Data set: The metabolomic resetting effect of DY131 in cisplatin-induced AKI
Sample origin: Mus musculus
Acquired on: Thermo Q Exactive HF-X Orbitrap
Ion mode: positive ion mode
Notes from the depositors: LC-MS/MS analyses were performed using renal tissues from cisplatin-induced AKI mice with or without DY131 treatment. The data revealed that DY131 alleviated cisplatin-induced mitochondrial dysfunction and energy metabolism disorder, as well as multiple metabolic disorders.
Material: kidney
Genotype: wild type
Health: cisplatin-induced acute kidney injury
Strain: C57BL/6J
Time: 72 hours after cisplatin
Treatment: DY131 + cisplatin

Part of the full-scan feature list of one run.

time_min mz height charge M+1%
0.08 208.2 1.9e5 - -
0.10 226.2 4.9e4 - -
0.13 288.3 1.6e5 - -
0.16 184.2 1.1e4 - -
0.16 211.2 1.1e4 - -
0.16 227.2 8.7e3 - -
0.18 137.0 1.8e5 - -
0.18 297.1 7.0e3 - -
0.18 71.1 5.3e3 - -
0.23 256.3 7.0e4 - -
0.23 189.1 7.0e3 - -
0.24 208.2 1.8e5 - -
0.24 187.1 5.6e4 - -
0.24 223.1 6.8e3 - -
0.26 194.2 1.3e5 - -
0.26 199.2 5.1e4 - -
0.26 141.1 2.4e4 - -
0.26 295.1 5.6e3 - -
0.31 226.2 4.5e4 - -
0.31 437.4 8.1e3 - -
0.34 74.1 2.8e5 - -
0.34 169.1 1.6e5 - -
0.34 148.1 1.1e4 - -
0.34 205.1 8.4e3 - -
0.35 222.1 2.5e4 - -
0.35 260.2 7.3e3 - -
0.35 220.2 7.1e3 - -
0.37 133.1 3.0e5 - -
0.37 140.1 3.0e5 - -
0.37 196.1 7.0e3 - -
0.37 304.1 5.6e3 - -
0.38 429.4 3.2e5 1 36
0.38 194.2 1.3e5 - -
0.40 104.1 1.7e5 - -
0.40 491.3 1.1e5 1 35
0.40 85.1 8.3e4 - -
0.40 187.1 5.0e4 - -
0.42 223.1 9.7e4 - -
0.42 346.1 2.0e4 - -
0.43 396.1 6.4e4 - -
